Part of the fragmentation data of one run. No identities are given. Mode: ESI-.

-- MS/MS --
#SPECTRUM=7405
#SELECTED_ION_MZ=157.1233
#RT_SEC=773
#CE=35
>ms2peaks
[59.013 100]

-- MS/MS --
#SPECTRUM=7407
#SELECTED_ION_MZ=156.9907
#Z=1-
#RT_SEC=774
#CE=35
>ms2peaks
[59.013 100]

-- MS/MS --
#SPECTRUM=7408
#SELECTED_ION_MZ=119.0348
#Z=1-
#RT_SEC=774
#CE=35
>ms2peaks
[59.014 100]

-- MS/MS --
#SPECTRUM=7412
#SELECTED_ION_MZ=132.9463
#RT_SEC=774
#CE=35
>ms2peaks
[51.890 14]
[52.102 15]
[53.161 15]
[56.112 20]
[59.013 100]
[59.796 14]
[61.891 14]
[87.649 21]

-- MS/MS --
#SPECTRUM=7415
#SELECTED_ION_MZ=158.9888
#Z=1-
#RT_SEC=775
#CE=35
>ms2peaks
[59.013 100]
[60.017 3]
[60.993 2]
[61.018 5]

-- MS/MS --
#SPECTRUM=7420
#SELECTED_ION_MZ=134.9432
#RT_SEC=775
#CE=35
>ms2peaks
[59.013 100]
[107.036 58]

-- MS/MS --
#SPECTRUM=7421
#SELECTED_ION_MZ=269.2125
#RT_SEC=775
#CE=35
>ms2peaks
[52.583 39]
[52.991 35]
[69.237 40]
[70.928 37]
[75.743 38]
[89.553 42]
[126.338 39]
[173.544 77]
[269.212 100]

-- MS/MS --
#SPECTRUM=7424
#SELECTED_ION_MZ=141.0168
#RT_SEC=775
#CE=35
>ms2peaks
[59.013 100]

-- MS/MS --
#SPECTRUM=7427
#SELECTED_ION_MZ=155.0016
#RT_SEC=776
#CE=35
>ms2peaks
[59.013 100]
[76.969 2]

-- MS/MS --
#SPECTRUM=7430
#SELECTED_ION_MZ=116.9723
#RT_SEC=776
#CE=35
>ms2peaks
[50.003 40]
[51.043 39]
[59.013 100]
[68.954 44]
[71.050 42]
[73.029 50]
[75.060 48]
[76.080 47]
[99.925 67]
[108.056 44]

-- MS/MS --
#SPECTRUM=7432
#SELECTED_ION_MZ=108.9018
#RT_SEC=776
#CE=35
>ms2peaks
[50.161 80]
[53.383 80]
[56.049 94]
[65.597 100]
[67.030 96]
[69.209 80]
[73.199 81]
[74.071 95]
[81.255 87]

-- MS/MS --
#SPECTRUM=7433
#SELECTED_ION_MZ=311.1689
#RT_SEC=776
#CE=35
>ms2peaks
[59.013 37]
[183.011 43]
[265.784 13]
[300.718 13]
[311.168 100]

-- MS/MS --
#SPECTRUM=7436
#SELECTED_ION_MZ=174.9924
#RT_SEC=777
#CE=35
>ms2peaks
[54.882 21]
[59.014 100]
[71.042 18]
[88.406 19]
[88.659 19]
[100.503 22]
[113.346 20]
[123.378 19]
[170.938 17]
[171.253 17]

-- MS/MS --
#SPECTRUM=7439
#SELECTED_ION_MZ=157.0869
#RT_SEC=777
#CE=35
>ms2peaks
[59.014 100]

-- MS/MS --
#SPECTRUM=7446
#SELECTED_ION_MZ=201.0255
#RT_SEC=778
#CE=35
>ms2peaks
[55.902 12]
[59.014 100]
[68.878 12]
[117.144 15]
[194.783 13]

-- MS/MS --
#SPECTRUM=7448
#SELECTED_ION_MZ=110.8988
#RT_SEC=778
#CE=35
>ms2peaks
[63.251 89]
[65.911 98]
[66.002 85]
[68.142 100]
[70.279 85]
[76.240 91]
[82.856 100]
[85.486 94]
[94.379 84]
[103.338 91]

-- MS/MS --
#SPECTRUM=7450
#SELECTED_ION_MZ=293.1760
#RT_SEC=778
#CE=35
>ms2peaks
[150.947 16]
[220.146 40]
[221.154 100]
[236.104 46]

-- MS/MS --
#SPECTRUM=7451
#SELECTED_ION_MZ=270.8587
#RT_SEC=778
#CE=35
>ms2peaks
[54.443 67]
[58.682 73]
[59.013 100]
[61.411 73]
[66.145 70]
[67.326 70]
[68.573 68]
[74.654 68]
[87.919 63]
[196.265 66]
[243.278 76]

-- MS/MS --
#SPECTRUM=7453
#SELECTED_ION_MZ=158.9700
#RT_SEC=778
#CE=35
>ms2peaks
[59.014 100]
[60.017 5]
[61.018 4]

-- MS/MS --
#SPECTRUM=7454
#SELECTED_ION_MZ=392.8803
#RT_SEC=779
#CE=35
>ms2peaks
[52.044 24]
[59.013 100]
[141.016 27]
[156.990 44]
[164.828 23]
[169.907 22]
[197.995 18]
[207.259 22]
[381.062 22]

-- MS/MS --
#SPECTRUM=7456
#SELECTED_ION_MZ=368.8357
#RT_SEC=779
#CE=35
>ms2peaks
[99.915 42]
[132.946 100]
[149.991 41]
[149.997 44]
[150.003 49]
[187.900 35]
[292.943 37]
[308.333 34]
[314.991 38]

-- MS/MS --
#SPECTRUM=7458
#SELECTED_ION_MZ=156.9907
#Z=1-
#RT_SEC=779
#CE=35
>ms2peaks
[59.014 100]

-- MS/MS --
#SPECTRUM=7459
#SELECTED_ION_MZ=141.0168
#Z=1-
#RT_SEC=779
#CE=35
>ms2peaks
[59.013 100]

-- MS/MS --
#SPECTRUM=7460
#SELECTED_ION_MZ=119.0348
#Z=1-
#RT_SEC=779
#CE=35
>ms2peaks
[59.014 100]

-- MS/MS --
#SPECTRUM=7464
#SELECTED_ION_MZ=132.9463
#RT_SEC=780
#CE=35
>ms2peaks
[50.714 12]
[59.013 100]
[61.105 14]
[65.773 12]
[66.422 11]
[74.812 13]
[78.804 13]
[86.598 12]
[93.423 11]
[119.532 11]

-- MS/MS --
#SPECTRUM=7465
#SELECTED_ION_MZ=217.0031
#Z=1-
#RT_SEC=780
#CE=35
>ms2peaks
[59.014 100]
[146.154 5]
[174.992 34]
[217.003 7]

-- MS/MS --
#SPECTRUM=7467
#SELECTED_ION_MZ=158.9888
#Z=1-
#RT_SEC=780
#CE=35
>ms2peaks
[59.013 100]
[60.017 4]
[60.993 2]
[61.018 3]

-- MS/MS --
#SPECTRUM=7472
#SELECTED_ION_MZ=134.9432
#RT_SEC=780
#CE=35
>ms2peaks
[59.013 100]
[65.459 62]
[66.315 64]
[87.813 69]
[91.182 63]
[93.755 70]
[100.749 70]
[110.741 81]
[111.993 73]
[112.675 66]
[119.175 69]
[121.809 70]

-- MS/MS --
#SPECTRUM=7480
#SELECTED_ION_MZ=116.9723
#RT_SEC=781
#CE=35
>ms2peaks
[53.865 36]
[59.013 100]
[61.540 33]
[71.456 38]
[72.004 43]
[72.148 35]
[103.241 36]
[104.463 38]

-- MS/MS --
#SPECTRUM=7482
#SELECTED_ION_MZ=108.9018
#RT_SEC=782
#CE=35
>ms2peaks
[50.778 86]
[52.746 89]
[53.143 98]
[54.740 94]
[65.279 85]
[67.149 90]
[72.963 100]
[79.743 86]
[81.857 87]
[88.001 96]
[90.874 89]
[93.410 90]
[93.424 100]
[100.147 93]

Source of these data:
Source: Vibrio cholerae
Acquired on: Thermo Fusion Orbitrap
Run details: method: hilic neg; material: bacterial cells; strain: N16961 background; sample source: Bacterial origin; factor: mutanat
Dataset: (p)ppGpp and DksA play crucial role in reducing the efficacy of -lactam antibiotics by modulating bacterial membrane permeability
